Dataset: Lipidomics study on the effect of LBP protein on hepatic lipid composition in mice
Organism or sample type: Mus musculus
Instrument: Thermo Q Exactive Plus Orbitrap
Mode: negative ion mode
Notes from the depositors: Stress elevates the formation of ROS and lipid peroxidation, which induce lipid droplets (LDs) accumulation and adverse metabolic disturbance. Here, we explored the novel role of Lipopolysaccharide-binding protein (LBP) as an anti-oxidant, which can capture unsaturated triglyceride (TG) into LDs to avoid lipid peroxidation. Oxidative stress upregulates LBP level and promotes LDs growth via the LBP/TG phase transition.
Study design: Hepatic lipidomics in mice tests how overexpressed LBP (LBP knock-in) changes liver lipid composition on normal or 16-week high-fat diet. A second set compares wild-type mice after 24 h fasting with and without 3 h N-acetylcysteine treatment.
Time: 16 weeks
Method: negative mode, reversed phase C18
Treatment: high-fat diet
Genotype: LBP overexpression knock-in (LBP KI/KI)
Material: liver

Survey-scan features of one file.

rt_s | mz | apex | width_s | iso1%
358 | 834.546 | 1.0e5 | 13 | 45
359 | 588.834 | 7.1e4 | 51 | -
360 | 300.900 | 7.6e4 | 304 | -
360 | 686.834 | 5.6e4 | 150 | -
360 | 582.809 | 4.7e4 | 16 | -
360 | 252.776 | 4.3e4 | 86 | -
360 | 598.790 | 4.1e4 | 47 | -
360 | 501.857 | 4.0e4 | 40 | -
360 | 478.848 | 4.0e4 | 39 | -
363 | 215.986 | 4.0e4 | 19 | -
363 | 558.916 | 3.9e4 | 89 | -
365 | 672.793 | 5.9e4 | 132 | -
365 | 497.862 | 4.1e4 | 35 | -
366 | 605.403 | 2.0e5 | 8 | 42
366 | 791.482 | 9.2e4 | 12 | 52
366 | 802.556 | 6.2e4 | 7 | -
366 | 860.560 | 4.7e4 | 8 | -
366 | 673.388 | 4.7e4 | 5 | -
367 | 858.545 | 5.7e4 | 5 | -
367 | 271.005 | 4.7e4 | 59 | -
369 | 654.803 | 4.6e4 | 32 | -
369 | 527.355 | 4.3e4 | 70 | -
370 | 259.034 | 4.0e4 | 49 | -
373 | 899.524 | 6.3e4 | 5 | -
373 | 511.850 | 4.7e4 | 54 | -
374 | 469.219 | 4.8e4 | 5 | -
374 | 491.356 | 4.7e4 | 26 | -
374 | 316.034 | 4.6e4 | 34 | -
375 | 283.262 | 1.3e5 | 14 | -
375 | 901.538 | 5.5e4 | 11 | 72
377 | 961.601 | 1.4e5 | 5 | -
377 | 951.571 | 1.3e5 | 7 | -
377 | 281.210 | 4.2e4 | 55 | -
377 | 260.871 | 3.9e4 | 221 | -
378 | 915.594 | 1.6e5 | 7 | 57
378 | 536.819 | 6.6e4 | 97 | -
378 | 233.929 | 4.4e4 | 63 | -
381 | 602.443 | 2.7e5 | 8 | 38
381 | 582.877 | 2.1e5 | 163 | -
381 | 885.485 | 1.0e5 | 7 | 43
381 | 452.860 | 9.4e4 | 171 | -
381 | 560.432 | 8.4e4 | 5 | -
382 | 262.136 | 4.6e4 | 24 | -
382 | 513.376 | 4.4e4 | 23 | -
383 | 376.901 | 5.0e4 | 44 | -
385 | 586.816 | 4.5e4 | 13 | -
387 | 505.329 | 2.6e5 | 11 | 39
387 | 371.898 | 8.5e4 | 191 | -
387 | 587.236 | 8.3e4 | 11 | 46
387 | 526.864 | 5.9e4 | 23 | -
387 | 712.834 | 5.8e4 | 130 | -
387 | 574.847 | 4.1e4 | 7 | -
387 | 470.869 | 4.0e4 | 62 | -
389 | 400.906 | 8.2e4 | 115 | -
389 | 520.848 | 7.8e4 | 16 | -
389 | 566.900 | 4.5e4 | 90 | -
390 | 504.862 | 1.0e5 | 171 | -
390 | 515.892 | 6.1e4 | 27 | -
390 | 411.878 | 4.3e4 | 45 | -
390 | 253.143 | 4.2e4 | 95 | -
390 | 506.858 | 4.1e4 | 10 | -
391 | 764.546 | 3.1e5 | 6 | 48
391 | 368.886 | 1.3e5 | 207 | -
391 | 231.003 | 4.1e4 | 147 | -
393 | 214.998 | 1.1e5 | 181 | -
393 | 375.875 | 7.3e4 | 100 | -
393 | 232.913 | 6.3e4 | 101 | -
393 | 546.836 | 4.8e4 | 34 | -
394 | 588.687 | 7.0e4 | 40 | -
396 | 560.883 | 4.5e4 | 109 | -
396 | 580.862 | 4.5e4 | 12 | -
396 | 338.876 | 4.2e4 | 32 | -
397 | 488.890 | 7.1e4 | 89 | -
397 | 901.538 | 5.0e4 | 8 | -
397 | 215.986 | 3.9e4 | 14 | -
397 | 447.906 | 3.8e4 | 9 | -
398 | 793.498 | 2.3e5 | 7 | 51
400 | 867.513 | 2.7e5 | 7 | 57
400 | 214.951 | 5.2e4 | 73 | -
401 | 843.513 | 1.2e5 | 7 | 71
401 | 691.424 | 9.4e4 | 5 | -
401 | 609.518 | 8.7e4 | 7 | -
401 | 854.492 | 4.7e4 | 9 | -
402 | 239.948 | 6.9e4 | 28 | -
402 | 232.930 | 4.6e4 | 53 | -
402 | 390.868 | 4.5e4 | 31 | -
402 | 572.174 | 4.2e4 | 20 | -
405 | 442.891 | 1.1e5 | 110 | -
405 | 214.952 | 4.7e4 | 8 | -
406 | 718.787 | 4.9e4 | 84 | -
406 | 328.901 | 4.6e4 | 34 | -
408 | 616.458 | 2.3e5 | 7 | 47
408 | 390.889 | 1.2e5 | 180 | -
408 | 572.850 | 9.1e4 | 65 | -
408 | 376.901 | 5.6e4 | 76 | -
408 | 728.807 | 5.1e4 | 24 | -
408 | 215.024 | 4.6e4 | 43 | -
409 | 769.498 | 2.7e5 | 7 | 40
409 | 443.862 | 6.5e4 | 93 | -
409 | 734.824 | 5.1e4 | 16 | -
